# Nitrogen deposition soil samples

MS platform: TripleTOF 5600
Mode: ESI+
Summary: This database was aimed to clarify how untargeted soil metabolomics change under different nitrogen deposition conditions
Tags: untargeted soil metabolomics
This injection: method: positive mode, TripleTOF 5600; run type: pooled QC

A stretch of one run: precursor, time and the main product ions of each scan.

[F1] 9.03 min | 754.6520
{"peakList": [[81.070, 179], [149.136, 146], [159.119, 151], [163.145, 204], [203.177, 284], [247.236, 439], [265.249, 260], [282.281, 2397], [339.295, 440], [345.317, 296], [363.327, 228], [381.339, 1128], [381.358, 156], [437.362, 5659], [455.372, 10000], [456.354, 1014], [473.314, 260], [473.401, 433], [683.588, 417], [719.588, 854], [736.549, 973], [737.450, 216]]}

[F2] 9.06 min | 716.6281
{"peakList": [[95.088, 178], [105.067, 234], [122.102, 168], [243.208, 190], [337.304, 224], [365.279, 175], [382.312, 1337], [384.331, 1697], [386.345, 300], [399.336, 1550], [401.343, 639], [401.360, 485], [437.350, 191], [663.466, 236], [663.532, 1316], [663.581, 10000], [680.552, 159], [681.582, 2351], [681.624, 518], [699.556, 648], [699.599, 3342], [699.625, 1554]]}

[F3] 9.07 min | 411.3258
{"peakList": [[69.070, 536], [83.085, 1321], [109.100, 505], [121.102, 621], [133.099, 977], [145.101, 483], [147.080, 782], [155.087, 402], [159.080, 458], [173.096, 7617], [175.113, 2664], [185.104, 548], [189.092, 1448], [191.106, 9409], [213.123, 2225], [215.148, 1301], [227.145, 486], [267.173, 725], [323.238, 1305], [393.301, 1439], [393.316, 5410], [411.322, 10000]]}

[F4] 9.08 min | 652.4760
{"peakList": [[81.070, 1002], [145.027, 5000], [175.147, 1472], [177.056, 5728], [217.120, 1229], [225.162, 1251], [251.086, 3965], [296.284, 5244], [307.187, 487], [308.297, 488], [311.275, 2944], [357.287, 1577], [374.315, 4841], [441.399, 876], [481.385, 2440], [599.420, 681], [616.533, 690], [617.426, 10000], [617.448, 6543], [617.473, 3110], [635.467, 701], [652.485, 2131]]}

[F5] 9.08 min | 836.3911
{"peakList": [[153.091, 198], [167.110, 210], [181.123, 186], [193.123, 410], [204.963, 185], [211.135, 184], [293.018, 415], [305.212, 285], [319.228, 248], [335.223, 270], [447.116, 668], [497.327, 240], [547.362, 224], [557.211, 320], [558.217, 583], [559.206, 4856], [565.364, 178], [585.215, 298], [751.310, 305], [769.329, 3052], [787.341, 6006], [836.398, 10000]]}

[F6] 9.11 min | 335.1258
{"peakList": [[67.056, 6661], [79.054, 9611], [80.047, 1213], [80.061, 2425], [81.069, 5493], [82.072, 2457], [84.088, 3729], [91.059, 5172], [93.071, 5231], [95.089, 6611], [96.085, 5977], [108.088, 6344], [109.095, 1416], [111.088, 10000], [123.080, 7520], [136.116, 6326], [151.115, 1666], [179.141, 7258]]}

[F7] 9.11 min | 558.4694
{"peakList": [[60.046, 199], [81.072, 278], [83.087, 281], [95.088, 301], [97.065, 304], [102.128, 519], [109.103, 376], [111.085, 217], [175.110, 544], [264.265, 2590], [270.279, 507], [282.272, 1727], [285.168, 781], [300.294, 1603], [484.405, 905], [522.473, 940], [523.398, 706], [523.437, 1176], [540.427, 478], [540.464, 10000], [541.443, 239], [558.471, 729]]}

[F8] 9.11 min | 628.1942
{"peakList": [[73.049, 1008], [147.067, 278], [149.046, 288], [207.033, 1193], [221.086, 303], [223.065, 3098], [267.002, 3875], [281.053, 2854], [285.014, 173], [297.082, 950], [324.986, 390], [341.019, 2484], [355.073, 10000], [371.104, 7690], [372.116, 171], [407.374, 188], [429.094, 1588], [445.122, 1674], [593.146, 316], [593.406, 140], [610.500, 356], [628.196, 181]]}

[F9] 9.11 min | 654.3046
{"peakList": [[91.060, 557], [133.066, 837], [145.059, 834], [147.079, 751], [159.079, 735], [163.076, 1941], [189.088, 1147], [207.030, 629], [266.998, 1072], [281.061, 1222], [282.277, 2205], [289.129, 992], [325.141, 920], [355.085, 1992], [437.322, 1372], [601.432, 715], [619.426, 1542], [619.461, 1451], [636.528, 1655], [637.470, 552], [637.503, 1299], [654.312, 10000]]}

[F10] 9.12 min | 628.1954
{"peakList": [[73.048, 867], [147.067, 283], [149.046, 197], [207.033, 1349], [221.091, 262], [223.065, 2703], [255.222, 189], [265.019, 408], [267.002, 2964], [279.238, 274], [281.053, 3496], [285.011, 231], [297.084, 961], [297.236, 146], [341.019, 2061], [355.072, 10000], [356.067, 227], [371.103, 6982], [429.089, 1520], [429.112, 136], [445.118, 1920], [608.332, 320]]}

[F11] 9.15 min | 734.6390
{"peakList": [[105.071, 426], [173.081, 410], [372.320, 601], [382.315, 609], [384.327, 916], [384.334, 1628], [393.352, 618], [401.346, 624], [401.365, 624], [417.347, 1479], [452.527, 442], [644.560, 791], [663.569, 4268], [663.599, 535], [681.488, 1084], [681.595, 10000], [699.447, 2472], [699.594, 1648], [717.565, 417], [717.593, 417], [717.617, 2781], [717.660, 834]]}

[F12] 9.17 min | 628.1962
{"peakList": [[73.048, 886], [145.027, 689], [147.067, 309], [177.053, 1517], [203.177, 605], [207.032, 1035], [223.063, 1920], [261.219, 275], [267.000, 2384], [279.234, 887], [281.051, 1947], [297.075, 293], [297.087, 291], [341.019, 2040], [355.073, 10000], [371.100, 4788], [413.364, 345], [423.360, 655], [429.091, 1671], [445.121, 1071], [593.477, 724], [610.523, 420]]}

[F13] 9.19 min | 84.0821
{"peakList": [[41.042, 3462], [42.037, 10000], [43.056, 2272], [53.004, 206], [53.015, 155], [57.935, 350], [68.048, 438]]}

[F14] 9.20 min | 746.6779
{"peakList": [[355.301, 370], [384.328, 3440], [401.355, 3230], [665.596, 10000], [666.596, 201], [683.607, 2136], [683.662, 113], [701.620, 4709], [702.624, 107], [723.598, 5117], [746.677, 519]]}

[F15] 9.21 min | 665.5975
{"peakList": [[105.069, 819], [117.069, 598], [131.085, 627], [143.082, 166], [145.099, 370], [159.116, 250], [173.131, 158], [243.173, 170], [337.281, 253], [353.282, 160], [355.295, 941], [367.304, 587], [381.391, 214], [383.398, 615], [384.320, 10000], [400.116, 187], [401.348, 5435], [402.351, 184], [630.509, 244], [647.610, 261], [647.645, 1011], [665.589, 9980]]}

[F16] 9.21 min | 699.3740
{"peakList": [[105.075, 1742], [117.069, 858], [119.084, 732], [131.083, 558], [145.099, 955], [185.134, 498], [272.202, 604], [296.099, 629], [355.293, 919], [382.310, 2502], [384.326, 6680], [384.353, 478], [399.338, 3047], [400.307, 732], [401.351, 1954], [417.353, 1869], [663.581, 10000], [664.550, 943], [681.439, 1273], [681.587, 7466], [681.649, 1273], [682.581, 956]]}

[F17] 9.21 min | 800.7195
{"peakList": [[83.087, 186], [100.115, 435], [355.297, 137], [355.313, 166], [384.329, 3542], [401.349, 2783], [440.349, 275], [665.558, 378], [665.600, 10000], [666.593, 348], [683.587, 381], [683.608, 1179], [683.637, 530], [701.575, 308], [701.616, 4658], [747.629, 597], [765.536, 966], [800.712, 1600]]}

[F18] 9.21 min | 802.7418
{"peakList": [[102.128, 7212], [163.146, 390], [355.301, 1152], [356.291, 865], [384.325, 6572], [401.339, 918], [503.323, 1028], [665.595, 10000], [666.588, 1971], [667.582, 1974], [667.617, 1974], [685.582, 800], [701.602, 6436], [701.644, 809], [702.599, 2024], [703.599, 2026], [749.550, 1672], [754.516, 1678], [756.544, 1261], [766.642, 846], [767.566, 2539], [802.749, 3013]]}

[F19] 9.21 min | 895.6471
{"peakList": [[88.938, 158], [116.966, 1083], [134.978, 475], [194.115, 316], [195.035, 10000], [355.300, 562], [384.317, 290], [384.331, 510], [401.350, 1344], [665.559, 721], [665.594, 5771], [666.588, 192], [683.609, 781], [701.612, 4319], [701.669, 149], [823.652, 107], [877.481, 331], [895.643, 9927]]}

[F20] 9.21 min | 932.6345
{"peakList": [[111.082, 505], [129.091, 2668], [195.038, 313], [232.150, 251], [239.160, 784], [239.174, 347], [257.172, 1602], [385.259, 1289], [441.396, 377], [513.341, 1255], [641.414, 417], [641.439, 379], [665.586, 695], [769.493, 249], [787.509, 798], [879.605, 355], [895.589, 269], [897.621, 359], [915.571, 589], [915.607, 498], [915.626, 362], [932.635, 10000]]}

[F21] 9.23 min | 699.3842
{"peakList": [[83.087, 149], [100.114, 938], [117.140, 447], [294.280, 244], [364.325, 174], [364.357, 3975], [381.384, 10000], [382.393, 385], [384.336, 319], [399.351, 118], [401.362, 312], [586.424, 144], [627.589, 148], [627.637, 227], [645.569, 115], [645.625, 5444], [645.707, 155], [646.619, 282], [663.586, 1026], [663.639, 156], [664.518, 687], [681.604, 1522]]}

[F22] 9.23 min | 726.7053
{"peakList": [[100.113, 277], [131.086, 309], [173.133, 251], [355.302, 262], [356.305, 663], [364.358, 476], [364.378, 256], [368.306, 338], [381.387, 3423], [384.316, 613], [384.335, 848], [385.332, 3789], [401.348, 660], [402.350, 948], [402.370, 206], [645.578, 388], [645.632, 10000], [646.644, 382], [663.636, 2668], [666.596, 2030], [681.648, 7856], [708.575, 470]]}

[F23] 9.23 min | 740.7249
{"peakList": [[100.112, 206], [107.083, 120], [364.342, 158], [364.363, 838], [381.384, 2965], [441.384, 105], [645.625, 10000], [646.631, 433], [663.637, 3034], [664.664, 196], [681.648, 8447], [681.736, 219], [682.645, 132], [682.669, 223], [705.585, 132], [723.523, 134], [726.570, 201], [726.616, 1339], [738.229, 354]]}

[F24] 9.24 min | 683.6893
{"peakList": [[100.112, 457], [101.116, 154], [355.296, 131], [364.358, 316], [365.360, 623], [366.364, 455], [381.383, 1077], [382.387, 2252], [383.389, 1703], [384.326, 1229], [401.352, 691], [629.620, 143], [645.625, 393], [646.633, 134], [647.633, 10000], [648.636, 151], [665.635, 3352], [666.609, 113]]}

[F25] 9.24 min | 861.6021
{"peakList": [[118.122, 420], [153.131, 509], [212.164, 527], [240.158, 2634], [321.248, 767], [339.268, 288], [365.351, 362], [381.386, 739], [382.385, 1946], [383.390, 1047], [383.410, 338], [428.311, 289], [491.378, 328], [509.380, 371], [598.433, 5894], [647.636, 2261], [661.494, 296], [679.527, 3994], [697.538, 1738], [715.545, 10000], [716.526, 528], [843.632, 287]]}

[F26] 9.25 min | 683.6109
{"peakList": [[100.113, 383], [101.116, 160], [355.307, 185], [364.358, 358], [365.363, 524], [366.366, 336], [381.385, 521], [382.388, 2263], [383.392, 1509], [384.325, 1068], [401.350, 677], [645.625, 468], [646.627, 260], [647.636, 10000], [665.565, 101], [665.635, 3459]]}

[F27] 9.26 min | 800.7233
{"peakList": [[100.114, 405], [239.172, 183], [355.304, 396], [367.305, 214], [384.327, 2303], [401.353, 2786], [401.389, 250], [411.357, 213], [411.373, 519], [647.622, 167], [665.598, 10000], [683.585, 463], [683.604, 787], [683.631, 687], [701.619, 4788], [701.663, 452], [729.562, 177], [729.574, 195], [747.513, 287], [754.541, 180], [782.612, 294], [800.728, 2556]]}

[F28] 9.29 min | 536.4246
{"peakList": [[119.083, 305], [147.067, 1866], [221.078, 1456], [265.031, 1823], [279.233, 701], [281.052, 6665], [282.057, 940], [284.297, 3882], [326.962, 759], [341.025, 258], [347.296, 522], [415.024, 285], [489.414, 2167], [489.434, 2167], [503.114, 941], [536.432, 10000]]}

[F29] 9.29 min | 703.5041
{"peakList": [[105.071, 197], [117.070, 125], [131.086, 190], [284.294, 1161], [355.294, 166], [356.301, 402], [357.307, 144], [368.307, 183], [369.306, 140], [384.326, 626], [385.330, 2542], [386.334, 2392], [401.352, 532], [402.354, 2001], [403.358, 1546], [665.585, 228], [665.608, 169], [666.603, 280], [667.602, 10000], [683.606, 123], [685.614, 1894]]}

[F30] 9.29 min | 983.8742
{"peakList": [[357.316, 115], [384.299, 119], [384.330, 556], [385.327, 755], [385.351, 158], [386.326, 538], [386.351, 180], [391.278, 621], [401.356, 163], [401.370, 122], [402.360, 163], [593.585, 148], [665.594, 1438], [667.586, 105], [667.611, 863], [674.510, 211], [683.600, 159], [703.475, 108], [703.628, 10000], [965.817, 189], [965.886, 442]]}

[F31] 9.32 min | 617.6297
{"peakList": [[291.262, 495], [306.279, 2537], [307.282, 2539], [308.273, 509], [308.289, 763], [308.304, 763], [310.309, 1149], [332.287, 8716], [332.309, 3972], [333.298, 10000], [334.295, 7651], [599.488, 355], [599.510, 709]]}

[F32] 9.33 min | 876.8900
{"peakList": [[275.262, 503], [284.295, 10000], [293.290, 1135], [310.312, 6260], [332.297, 1967], [567.563, 267], [567.603, 801], [593.568, 273], [593.588, 1087], [593.609, 1860]]}

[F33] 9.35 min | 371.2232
{"peakList": [[73.047, 197], [73.052, 309], [88.078, 93], [152.047, 82], [195.066, 2161], [221.080, 148], [233.086, 202], [235.099, 152], [250.960, 157], [250.977, 236], [267.000, 1591], [271.091, 109], [273.103, 164], [285.102, 280], [286.113, 168], [297.110, 114], [311.143, 467], [313.148, 732], [327.157, 238], [327.175, 180], [355.074, 715], [371.222, 10000]]}

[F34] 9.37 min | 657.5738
{"peakList": [[71.091, 644], [81.070, 550], [83.090, 278], [89.061, 288], [105.072, 235], [117.072, 826], [133.064, 705], [151.110, 188], [159.112, 193], [269.185, 501], [284.294, 3606], [285.295, 1290], [348.266, 3840], [358.312, 2891], [384.320, 2096], [401.356, 918], [622.486, 762], [639.542, 1159], [639.588, 10000]]}

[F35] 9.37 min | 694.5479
{"peakList": [[72.080, 432], [86.097, 847], [185.167, 739], [231.169, 2876], [310.312, 835], [310.327, 478], [366.352, 520], [367.347, 390], [375.362, 789], [411.375, 1506], [411.390, 895], [419.362, 1316], [447.337, 1220], [447.355, 1858], [464.383, 583], [465.372, 1317], [532.463, 470], [546.428, 793], [564.437, 2568], [659.507, 697], [677.516, 10000], [677.566, 530]]}

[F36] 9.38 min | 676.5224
{"peakList": [[111.045, 1332], [137.142, 1110], [149.024, 386], [167.033, 1225], [231.170, 480], [279.158, 528], [310.315, 1113], [367.296, 6055], [367.311, 1816], [367.358, 9038], [393.295, 2505], [623.432, 789], [641.492, 10000], [658.488, 7295], [658.532, 4053], [659.455, 4866]]}

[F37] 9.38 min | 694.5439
{"peakList": [[72.084, 724], [86.099, 1744], [185.162, 817], [213.159, 876], [231.170, 4021], [284.286, 723], [310.307, 1658], [367.349, 2959], [375.357, 499], [393.373, 681], [411.382, 3472], [419.360, 2108], [447.353, 3538], [447.374, 1265], [560.421, 609], [564.431, 1936], [578.446, 1650], [659.538, 661], [676.539, 670], [677.467, 893], [677.524, 10000], [694.544, 1356]]}

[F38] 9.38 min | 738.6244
{"peakList": [[69.072, 484], [251.173, 445], [269.191, 1345], [284.298, 908], [310.312, 2925], [311.234, 496], [375.284, 681], [377.320, 9180], [395.334, 8613], [401.372, 657], [411.317, 570], [411.358, 855], [411.385, 807], [419.392, 576], [427.368, 872], [429.229, 582], [429.318, 970], [429.339, 582], [429.377, 3105], [455.361, 900], [720.550, 1383], [738.615, 10000]]}

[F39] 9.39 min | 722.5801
{"peakList": [[109.101, 354], [226.078, 370], [245.159, 386], [284.283, 467], [309.134, 433], [310.312, 597], [366.226, 471], [367.236, 354], [395.386, 1348], [404.365, 372], [413.266, 10000], [413.314, 376], [413.342, 3071], [413.395, 1315], [439.360, 1033], [627.452, 463], [668.503, 478], [669.596, 1992], [704.604, 1471], [705.517, 1145], [705.622, 981], [722.573, 3545]]}

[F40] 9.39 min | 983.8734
{"peakList": [[384.322, 1917], [384.338, 385], [401.357, 2744], [413.251, 1056], [413.363, 133], [665.595, 10000], [665.636, 506], [666.585, 844], [674.491, 170], [722.561, 176], [723.611, 3518], [947.855, 403], [947.883, 201], [965.829, 2031], [965.877, 813], [965.934, 813], [983.876, 6538]]}

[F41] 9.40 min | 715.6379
{"peakList": [[100.114, 370], [131.086, 268], [364.348, 210], [364.369, 263], [365.362, 315], [369.310, 264], [381.369, 323], [381.383, 1711], [382.388, 2598], [384.321, 914], [384.341, 537], [393.345, 382], [398.341, 1805], [401.354, 1262], [405.343, 499], [415.366, 1427], [646.629, 3093], [646.668, 487], [679.611, 10000], [697.539, 436], [697.571, 436], [697.638, 763]]}

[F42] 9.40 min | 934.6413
{"peakList": [[415.174, 1322], [471.241, 1887], [527.299, 3215], [563.205, 320], [563.239, 779], [581.234, 2042], [583.380, 533], [619.281, 534], [619.301, 538], [637.294, 2157], [637.330, 289], [639.431, 602], [675.352, 1764], [693.362, 2937], [731.418, 2769], [749.391, 579], [749.427, 3833], [787.483, 318], [805.484, 1858], [861.566, 210], [899.610, 494], [934.641, 10000]]}

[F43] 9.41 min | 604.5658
{"peakList": [[83.086, 247], [88.077, 491], [95.090, 528], [97.103, 586], [114.092, 269], [121.102, 318], [128.104, 245], [135.116, 335], [149.136, 264], [156.135, 270], [163.150, 323], [177.128, 1003], [207.107, 777], [263.164, 1107], [275.263, 480], [284.298, 10000], [293.287, 835], [310.311, 4441], [475.235, 786], [531.284, 333], [568.438, 258], [569.431, 344]]}

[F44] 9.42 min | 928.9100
{"peakList": [[97.100, 135], [167.148, 118], [275.274, 366], [293.285, 1290], [310.310, 10000], [454.329, 130], [600.457, 112], [601.471, 224], [602.477, 299], [619.419, 114], [619.610, 5439]]}

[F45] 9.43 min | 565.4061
{"peakList": [[83.083, 629], [85.104, 320], [95.084, 339], [97.101, 285], [109.100, 423], [111.080, 305], [111.117, 488], [119.084, 315], [133.064, 1729], [135.114, 707], [203.129, 328], [203.143, 1313], [215.145, 509], [256.214, 1127], [256.263, 10000], [275.265, 576], [282.276, 389], [284.296, 1604], [293.272, 1289], [310.308, 5405], [363.266, 552], [530.389, 400]]}

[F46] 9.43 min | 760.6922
{"peakList": [[332.316, 364], [384.313, 783], [384.330, 2832], [401.359, 4087], [433.372, 2910], [433.407, 2910], [451.344, 3394], [451.367, 637], [451.385, 1263], [451.395, 424], [665.599, 10000], [665.628, 1159], [683.598, 2871], [683.642, 783], [689.545, 787], [701.628, 7529], [707.584, 1726], [707.633, 3843], [714.541, 534], [725.479, 1076], [725.536, 538], [760.688, 1653]]}

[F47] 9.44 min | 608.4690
{"peakList": [[81.068, 884], [83.087, 1006], [105.069, 880], [133.099, 1273], [135.116, 2494], [213.168, 896], [255.215, 882], [277.215, 1021], [279.225, 1127], [284.290, 1861], [295.233, 1265], [298.310, 9710], [299.309, 9211], [310.307, 1512], [383.372, 961], [411.364, 6842], [429.334, 1017], [429.349, 1144], [429.375, 10000], [572.461, 1174], [591.433, 3132], [591.474, 1492]]}

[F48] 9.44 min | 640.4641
{"peakList": [[81.069, 1024], [133.064, 732], [181.087, 676], [227.126, 956], [254.989, 591], [275.183, 614], [293.284, 1449], [310.311, 10000], [311.258, 793], [331.004, 914], [332.289, 916], [339.290, 779], [425.338, 873], [493.373, 705], [587.432, 641], [587.460, 1089], [604.561, 780], [605.435, 651], [605.478, 1497], [622.497, 660], [622.537, 660], [640.465, 1740]]}

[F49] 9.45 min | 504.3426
{"peakList": [[80.052, 390], [84.086, 213], [95.084, 170], [97.066, 172], [116.969, 1941], [134.983, 270], [136.076, 271], [152.989, 216], [194.105, 243], [195.036, 10000], [195.125, 365], [234.145, 267], [319.121, 311], [363.306, 222], [375.178, 507], [379.336, 226], [381.332, 681], [431.260, 241], [469.368, 944], [469.389, 1007], [469.413, 881], [504.342, 2218]]}

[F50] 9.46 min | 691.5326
{"peakList": [[86.097, 5691], [199.182, 2388], [227.178, 1282], [245.188, 6633], [301.142, 695], [332.290, 1733], [333.296, 1735], [381.295, 5554], [382.295, 4389], [419.365, 7458], [427.289, 827], [447.356, 10000], [464.393, 2055], [465.373, 3764], [522.384, 915], [560.411, 711], [560.423, 2369], [578.450, 6588], [638.502, 1264], [655.507, 1537], [656.471, 1026], [673.507, 2468]]}

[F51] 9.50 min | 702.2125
{"peakList": [[105.070, 196], [223.064, 345], [267.001, 344], [281.050, 401], [297.083, 191], [341.019, 674], [355.072, 1156], [355.298, 268], [356.306, 274], [371.101, 823], [384.328, 1522], [385.329, 2959], [401.354, 1162], [402.356, 2489], [429.091, 683], [445.121, 444], [665.598, 901], [666.600, 10000], [667.602, 282], [683.603, 195], [684.608, 1906], [702.213, 214]]}

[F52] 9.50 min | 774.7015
{"peakList": [[95.054, 101], [310.310, 364], [313.281, 549], [384.315, 912], [401.351, 673], [401.373, 311], [412.361, 315], [427.370, 321], [429.388, 1710], [441.250, 543], [447.416, 219], [665.589, 1000], [693.522, 136], [693.633, 3804], [721.549, 278], [729.614, 419], [729.659, 629], [729.675, 279], [730.615, 280], [739.602, 633], [751.632, 10000]]}

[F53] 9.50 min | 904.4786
{"peakList": [[120.081, 465], [157.075, 402], [331.189, 377], [388.234, 363], [443.294, 509], [460.331, 5347], [462.332, 643], [541.265, 699], [542.256, 10000], [574.271, 524], [574.293, 963], [607.402, 908], [689.323, 4221], [721.351, 495], [721.368, 924], [833.571, 399], [869.552, 509], [869.610, 815], [872.447, 5425], [886.453, 414], [887.684, 519], [904.477, 6001]]}

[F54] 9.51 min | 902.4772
{"peakList": [[189.098, 374], [203.147, 608], [219.177, 4468], [315.109, 723], [331.207, 404], [364.167, 377], [388.224, 584], [443.310, 1068], [460.335, 6270], [483.228, 383], [515.282, 668], [523.227, 452], [540.259, 10000], [540.288, 950], [572.287, 913], [607.386, 365], [687.331, 2410], [687.354, 742], [801.619, 385], [870.451, 3052], [884.477, 881], [902.486, 8433]]}

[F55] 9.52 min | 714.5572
{"peakList": [[133.066, 1684], [147.082, 1408], [163.074, 1873], [351.159, 1374], [386.342, 1322], [431.179, 2539], [431.196, 1903], [432.187, 2795], [600.425, 6141], [601.440, 2698], [629.488, 1227], [637.290, 2160], [660.578, 2514], [661.556, 2201], [678.592, 3342], [678.618, 7325], [679.461, 2867], [679.516, 3505], [679.549, 2549], [679.577, 3187], [696.520, 3548], [696.618, 10000]]}

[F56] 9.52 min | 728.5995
{"peakList": [[382.382, 2734], [401.355, 3447], [411.361, 1744], [412.364, 3386], [423.356, 1660], [429.373, 1671], [431.184, 1787], [530.451, 2229], [647.640, 7661], [651.512, 1647], [665.661, 1665], [674.560, 3074], [683.654, 2671], [692.614, 1698], [693.501, 3398], [693.541, 4106], [693.624, 10000], [693.657, 2690], [710.579, 5732], [710.624, 3010], [711.633, 2008], [728.595, 8242]]}

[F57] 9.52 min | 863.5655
{"peakList": [[80.051, 3110], [135.119, 82], [147.118, 85], [195.037, 98], [213.156, 411], [285.184, 238], [359.231, 401], [423.364, 580], [431.184, 2925], [667.608, 364], [803.503, 200], [827.620, 608], [827.671, 405], [828.528, 406], [828.584, 1318], [828.634, 1014], [845.529, 615], [845.589, 1434], [863.563, 10000]]}

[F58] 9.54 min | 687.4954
{"peakList": [[370.305, 317], [386.345, 324], [387.345, 2214], [401.371, 247], [403.372, 331], [405.358, 249], [408.368, 250], [414.262, 335], [429.350, 256], [431.083, 342], [534.437, 381], [574.418, 790], [588.448, 399], [651.577, 1152], [652.531, 421], [669.469, 320], [669.539, 426], [669.575, 320], [669.606, 5039], [670.605, 480], [670.646, 1570], [687.505, 10000]]}

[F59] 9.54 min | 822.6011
{"peakList": [[122.097, 3862], [127.036, 2365], [184.076, 948], [423.374, 2158], [425.386, 1442], [431.157, 5806], [431.198, 2178], [432.166, 7632], [432.185, 1454], [432.205, 2180], [491.327, 2325], [543.453, 815], [562.509, 1659], [665.622, 902], [751.568, 3833], [769.576, 9697], [787.503, 6870], [804.577, 2976], [805.539, 992], [805.565, 1985], [805.657, 1985], [822.609, 10000]]}

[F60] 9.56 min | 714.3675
{"peakList": [[80.050, 2236], [145.063, 1966], [163.075, 3525], [197.130, 1762], [201.101, 1602], [282.280, 2530], [355.218, 2365], [379.247, 1466], [401.166, 1509], [431.178, 1042], [487.211, 2216], [601.429, 3695], [617.433, 3742], [617.504, 1871], [660.591, 10000], [678.571, 2615], [678.596, 6539], [696.493, 3975], [696.562, 2650], [696.599, 4970], [696.618, 3975], [714.376, 7043]]}

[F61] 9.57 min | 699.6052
{"peakList": [[95.085, 164], [105.069, 687], [121.103, 185], [122.092, 186], [169.106, 364], [235.149, 258], [353.292, 316], [355.295, 1479], [382.312, 2778], [384.329, 3608], [386.329, 220], [386.343, 1428], [399.323, 952], [399.342, 840], [401.337, 225], [401.358, 2018], [663.580, 6797], [664.570, 939], [667.620, 290], [681.587, 10000], [682.527, 586], [699.603, 4868]]}

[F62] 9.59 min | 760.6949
{"peakList": [[117.070, 122], [131.087, 234], [195.118, 177], [355.302, 756], [356.312, 174], [367.302, 439], [384.329, 5376], [385.333, 223], [386.332, 306], [401.353, 3425], [665.595, 10000], [665.650, 436], [683.616, 1600], [683.652, 166], [689.585, 278], [701.622, 5728], [702.626, 114], [718.537, 227], [725.486, 114], [725.547, 228], [742.588, 385], [760.698, 1301]]}

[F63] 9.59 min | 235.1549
{"peakList": [[41.043, 862], [45.036, 4050], [45.050, 903], [55.062, 749], [57.073, 2668], [73.031, 10000], [77.039, 1476], [89.062, 1428]]}
